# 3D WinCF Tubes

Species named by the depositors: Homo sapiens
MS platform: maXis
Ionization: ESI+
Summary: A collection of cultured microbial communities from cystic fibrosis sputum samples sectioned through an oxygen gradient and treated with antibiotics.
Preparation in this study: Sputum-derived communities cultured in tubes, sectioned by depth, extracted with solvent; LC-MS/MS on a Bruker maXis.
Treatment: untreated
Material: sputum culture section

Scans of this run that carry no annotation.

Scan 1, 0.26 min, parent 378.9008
110.9673 [77],
123.1142 [77],
164.9297 [999],
180.9042 [111],
186.9108 [384],
198.8706 [77],
212.8483 [193],
244.8928 [104],
288.8560 [265],
306.8770 [173]

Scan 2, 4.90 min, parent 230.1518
103.0575 [101],
159.0654 [999],
160.0704 [157],
172.0738 [292],
173.0748 [152],
184.0738 [422],
185.0745 [118],
186.0897 [191],
199.0924 [146],
230.1483 [166]

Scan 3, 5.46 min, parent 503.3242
118.0868 [130],
201.1734 [112],
207.7907 [114],
244.1680 [999],
245.1735 [298],
260.1631 [786],
261.1689 [225],
264.1447 [140],
288.9109 [138],
390.1316 [115]

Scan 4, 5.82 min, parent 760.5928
86.0930 [140],
102.0953 [134],
184.0705 [999],
288.0976 [167],
339.9778 [123],
387.2438 [127],
396.9543 [129],
409.1660 [140],
618.1153 [147],
760.5874 [250]

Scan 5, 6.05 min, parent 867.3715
91.0181 [12],
437.1962 [49],
438.1974 [13],
453.1672 [999],
453.2538 [14],
454.1690 [281],
455.1705 [123],
455.2299 [12],
456.1698 [27],
606.5505 [15]

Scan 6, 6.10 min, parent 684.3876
237.2193 [31],
251.2884 [28],
268.1675 [180],
269.1676 [29],
270.1840 [999],
271.1870 [184],
272.1932 [24],
437.1924 [50],
438.2001 [36],
547.4664 [36]

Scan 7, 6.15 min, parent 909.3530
87.0547 [80],
430.2880 [69],
437.1936 [999],
438.1938 [352],
439.1888 [85],
491.1307 [180],
495.1519 [275],
496.1552 [101],
496.2421 [100],
499.1633 [324]

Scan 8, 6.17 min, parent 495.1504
129.0490 [156],
167.9813 [122],
172.0522 [107],
248.8865 [120],
259.0679 [124],
407.6950 [118],
437.1917 [999],
437.2589 [107],
438.2004 [255],
446.1838 [120]

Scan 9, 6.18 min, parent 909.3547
119.0841 [125],
437.1902 [999],
438.1968 [556],
471.1677 [173],
490.1349 [198],
495.1404 [143],
495.1874 [138],
496.2385 [200],
497.2575 [165],
499.1555 [323]

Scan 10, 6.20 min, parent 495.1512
84.0760 [142],
98.9818 [144],
124.9940 [150],
140.0669 [157],
140.1375 [138],
185.0770 [181],
195.0573 [157],
202.1051 [140],
437.1945 [999],
438.1974 [332]

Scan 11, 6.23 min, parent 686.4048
194.9546 [27],
237.2141 [32],
270.1841 [484],
271.1880 [106],
272.1999 [999],
273.2025 [246],
274.2016 [38],
437.1903 [40],
521.5057 [23],
547.4692 [81]

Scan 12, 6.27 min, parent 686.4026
188.8412 [85],
237.2206 [79],
270.1853 [261],
271.1872 [150],
272.1977 [999],
272.2538 [136],
272.2833 [97],
273.2024 [126],
547.4672 [511],
548.4746 [285]

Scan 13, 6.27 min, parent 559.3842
152.0157 [60],
162.0560 [57],
168.0755 [62],
270.1861 [130],
271.1809 [60],
272.2007 [999],
273.2029 [181],
285.2032 [131],
288.1935 [666],
289.1968 [169]

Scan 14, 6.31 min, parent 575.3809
85.0961 [102],
119.0847 [105],
162.1016 [96],
288.1929 [999],
289.1954 [166],
290.2030 [99],
294.1854 [97],
302.3008 [93],
321.2098 [99],
376.2249 [99]

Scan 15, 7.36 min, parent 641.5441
115.0845 [330],
159.0739 [144],
237.2189 [124],
301.1395 [588],
351.3006 [132],
364.2810 [999],
365.2825 [164],
369.3130 [135],
639.4052 [127],
641.5482 [147]

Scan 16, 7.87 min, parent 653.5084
115.0841 [999],
159.0763 [222],
184.0732 [501],
323.2689 [402],
341.2766 [376],
342.2768 [204],
352.2756 [224],
509.4616 [328],
510.4575 [264],
653.5048 [358]

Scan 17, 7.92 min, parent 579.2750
103.0495 [116],
136.1238 [134],
140.0646 [168],
141.1087 [118],
204.0655 [122],
255.1033 [123],
260.1599 [109],
439.4122 [113],
561.2648 [179],
579.2734 [999]

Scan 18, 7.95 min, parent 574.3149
89.0620 [178],
119.0822 [999],
120.0876 [330],
120.9828 [170],
145.0486 [197],
171.1175 [173],
197.1004 [208],
216.1166 [189],
271.1351 [175],
478.3318 [170]

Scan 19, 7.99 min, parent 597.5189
87.0920 [239],
115.0838 [999],
116.0683 [411],
323.2715 [544],
324.2592 [363],
341.2760 [602],
360.2883 [248],
371.3194 [264],
595.3017 [234],
597.5161 [276]

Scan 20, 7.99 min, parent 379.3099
100.0746 [130],
182.0808 [453],
184.0720 [202],
189.1094 [121],
190.1633 [110],
349.2548 [110],
357.9681 [139],
359.3407 [103],
376.2101 [121],
379.3112 [999]

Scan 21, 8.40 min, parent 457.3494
125.1342 [108],
126.0989 [109],
168.0775 [156],
174.1480 [100],
184.0752 [101],
199.0562 [117],
261.1310 [113],
325.3015 [172],
402.8296 [124],
457.3470 [999]

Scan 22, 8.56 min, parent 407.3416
86.0940 [42],
91.0523 [44],
149.1387 [41],
166.0665 [42],
182.0812 [114],
184.0710 [137],
195.0950 [46],
264.2664 [109],
293.2014 [41],
407.3410 [999]

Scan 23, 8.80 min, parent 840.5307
83.0819 [118],
184.0706 [999],
278.2833 [97],
577.5159 [179],
632.6310 [100],
723.4944 [172],
780.5797 [185],
782.5638 [158],
783.5778 [140],
838.6647 [127]

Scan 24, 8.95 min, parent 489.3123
175.1140 [73],
183.1162 [82],
184.0886 [73],
200.0558 [72],
201.0468 [105],
207.1153 [70],
295.7016 [65],
307.1024 [98],
328.2815 [69],
489.3079 [999]

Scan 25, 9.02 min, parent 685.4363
95.0843 [98],
135.1165 [140],
149.1300 [81],
184.0699 [90],
237.2198 [136],
280.2591 [75],
311.2571 [90],
547.4700 [999],
548.4704 [260],
685.4357 [218]

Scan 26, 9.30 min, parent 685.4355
120.9611 [162],
164.0067 [147],
165.1662 [90],
194.9965 [99],
523.4547 [123],
524.4694 [143],
545.4487 [151],
547.4705 [999],
548.4729 [220],
685.4266 [98]

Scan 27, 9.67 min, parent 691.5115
184.0717 [469],
280.2661 [202],
547.4683 [414],
548.4755 [287],
549.4878 [999],
550.4886 [422],
551.4943 [235],
688.4703 [289],
689.4933 [381],
691.5040 [738]

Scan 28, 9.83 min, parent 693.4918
87.0400 [276],
117.0861 [152],
184.0699 [123],
203.1238 [256],
294.2816 [140],
549.4867 [999],
550.4875 [404],
551.5048 [149],
690.5354 [193],
691.5113 [137]

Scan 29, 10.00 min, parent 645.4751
115.0827 [202],
133.0865 [112],
137.0650 [217],
167.0804 [112],
196.0726 [112],
264.2690 [136],
333.2084 [155],
448.0479 [108],
533.4531 [138],
645.4778 [999]

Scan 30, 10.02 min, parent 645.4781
137.0703 [215],
153.0970 [119],
179.1388 [128],
264.2687 [146],
321.2473 [134],
352.2881 [146],
370.3203 [130],
529.4095 [160],
643.5095 [130],
645.4828 [999]

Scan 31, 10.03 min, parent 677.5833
95.0817 [225],
115.0831 [999],
116.0698 [292],
377.3179 [243],
413.3376 [281],
535.4756 [297],
536.4758 [263],
537.4992 [225],
674.4990 [281],
674.5502 [279]

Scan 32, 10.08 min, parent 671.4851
81.0685 [170],
119.0872 [192],
137.0679 [298],
146.0922 [163],
147.1176 [173],
177.1245 [170],
264.2643 [317],
395.3239 [183],
669.4867 [173],
671.4855 [999]

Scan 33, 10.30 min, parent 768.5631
117.0913 [197],
146.9807 [345],
164.0063 [412],
184.0732 [999],
627.5319 [224],
629.5513 [280],
709.5048 [347],
711.5401 [192],
725.5013 [335],
766.5743 [227]

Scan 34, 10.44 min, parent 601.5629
89.0584 [132],
131.0328 [113],
133.0980 [113],
177.1298 [109],
185.1341 [115],
226.9512 [113],
270.2574 [154],
273.1835 [115],
584.4664 [111],
601.5649 [999]

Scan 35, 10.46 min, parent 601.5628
48.0213 [117],
124.0846 [98],
170.0869 [85],
219.7794 [78],
311.2843 [77],
325.2167 [88],
598.6241 [154],
599.5049 [78],
599.5891 [88],
601.5637 [999]

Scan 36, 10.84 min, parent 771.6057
146.9754 [165],
166.8568 [123],
184.0715 [999],
185.0760 [156],
195.0008 [150],
467.3733 [135],
497.3834 [129],
627.5276 [142],
628.5297 [145],
771.6021 [186]

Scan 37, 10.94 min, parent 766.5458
164.0071 [387],
184.0708 [954],
185.2156 [263],
493.3931 [477],
577.5320 [259],
709.5086 [280],
763.5009 [702],
763.5671 [245],
764.5276 [266],
766.5473 [999]

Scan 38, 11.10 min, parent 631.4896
115.0884 [161],
201.1145 [168],
207.1125 [180],
291.1940 [298],
327.2487 [159],
337.2636 [175],
360.3679 [173],
629.4714 [999],
629.7341 [173],
631.4891 [884]

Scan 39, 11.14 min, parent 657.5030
120.9693 [126],
137.0909 [139],
341.2990 [129],
391.3518 [146],
546.5375 [144],
588.5347 [161],
589.4835 [247],
641.4232 [139],
655.4891 [999],
657.5037 [465]

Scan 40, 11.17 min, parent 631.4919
117.0894 [156],
177.1277 [180],
261.2336 [166],
291.1977 [231],
361.1811 [188],
415.2618 [175],
509.3950 [185],
628.5889 [239],
629.4769 [999],
631.4935 [734]

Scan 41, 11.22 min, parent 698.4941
111.0404 [99],
119.0822 [999],
120.0877 [78],
129.0526 [106],
184.0706 [67],
413.3262 [87],
629.4672 [84],
641.4839 [68],
695.6281 [101],
696.5121 [95]

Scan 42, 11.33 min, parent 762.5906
157.0967 [74],
164.0084 [88],
184.0709 [999],
185.0724 [58],
413.1953 [57],
413.2247 [75],
441.2336 [55],
597.5210 [55],
760.4770 [498],
760.5767 [97]

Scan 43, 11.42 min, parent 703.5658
104.1016 [162],
124.9963 [109],
130.1104 [91],
184.0720 [999],
203.1181 [86],
279.2688 [90],
339.2891 [136],
495.2656 [86],
577.5082 [112],
703.5569 [138]

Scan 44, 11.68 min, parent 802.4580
162.9515 [135],
184.0704 [397],
184.1055 [155],
195.0082 [135],
300.2908 [157],
430.2821 [140],
683.4897 [140],
734.4711 [999],
799.5425 [140],
799.6448 [146]

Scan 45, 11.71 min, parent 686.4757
99.0810 [93],
120.9638 [98],
164.0064 [99],
225.0359 [76],
237.2205 [116],
239.2378 [191],
311.2532 [122],
341.2002 [92],
546.4719 [77],
549.4881 [999]

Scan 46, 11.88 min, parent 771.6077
120.9604 [252],
184.0718 [999],
310.3145 [154],
489.3541 [198],
631.5582 [154],
632.5578 [216],
708.4509 [175],
768.5648 [166],
769.7047 [156],
771.6180 [410]

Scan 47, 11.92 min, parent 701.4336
133.0869 [128],
184.0723 [329],
195.0082 [113],
220.8660 [104],
576.4743 [188],
641.4858 [131],
645.3712 [999],
646.3687 [484],
646.4242 [146],
647.3789 [186]

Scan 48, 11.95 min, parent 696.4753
333.7946 [154],
413.2669 [154],
455.2019 [185],
511.2548 [562],
567.3248 [793],
568.3239 [426],
623.3892 [999],
624.3885 [237],
645.3668 [432],
694.6277 [302]

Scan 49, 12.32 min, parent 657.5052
91.9309 [145],
193.1045 [138],
292.0828 [152],
302.1633 [132],
430.2561 [152],
482.3977 [136],
588.4689 [196],
651.7175 [134],
655.1271 [136],
657.5084 [999]

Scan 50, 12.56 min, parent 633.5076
100.1086 [182],
147.0116 [153],
216.9304 [173],
264.2598 [193],
329.8435 [176],
356.2745 [170],
495.4418 [436],
562.5088 [219],
631.5634 [196],
633.5054 [999]

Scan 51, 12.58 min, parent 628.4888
115.0845 [136],
116.0863 [80],
307.2790 [73],
351.3019 [76],
369.3061 [128],
387.3208 [83],
560.5007 [999],
561.5057 [318],
625.5566 [100],
626.5550 [121]

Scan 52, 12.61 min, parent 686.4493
83.0767 [113],
120.9626 [124],
164.0106 [178],
237.2356 [135],
264.2671 [142],
543.4310 [124],
549.4919 [911],
560.4998 [999],
561.5021 [315],
562.5161 [148]

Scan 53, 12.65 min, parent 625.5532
115.0845 [150],
116.0892 [83],
313.2698 [64],
323.2701 [66],
351.3008 [169],
352.2949 [61],
369.3100 [104],
560.5032 [999],
561.5036 [244],
625.5613 [71]

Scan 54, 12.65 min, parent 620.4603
115.0845 [156],
137.0698 [126],
235.2135 [92],
239.2304 [91],
323.2759 [120],
363.2705 [110],
505.4284 [135],
560.5027 [999],
561.5031 [160],
618.6011 [161]

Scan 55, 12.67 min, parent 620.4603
115.0814 [181],
137.0653 [350],
289.1624 [122],
351.3010 [170],
362.1487 [126],
367.2971 [177],
560.5042 [999],
601.4733 [124],
602.5305 [122],
618.5955 [149]

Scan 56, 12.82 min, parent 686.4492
81.0670 [136],
95.0817 [160],
164.0419 [160],
216.9237 [170],
220.9340 [142],
317.2119 [436],
545.4482 [170],
547.4745 [180],
549.4866 [999],
560.5001 [217]

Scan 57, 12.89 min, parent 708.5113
120.9627 [450],
164.0074 [497],
495.2646 [573],
496.2603 [263],
551.3284 [666],
552.3299 [336],
607.3889 [710],
608.3918 [520],
663.4523 [999],
664.4594 [368]

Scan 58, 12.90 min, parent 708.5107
495.2685 [876],
496.2702 [363],
551.3280 [999],
552.3300 [323],
607.3898 [935],
608.3863 [276],
641.4780 [273],
663.4559 [561],
664.4593 [372],
665.4601 [325]
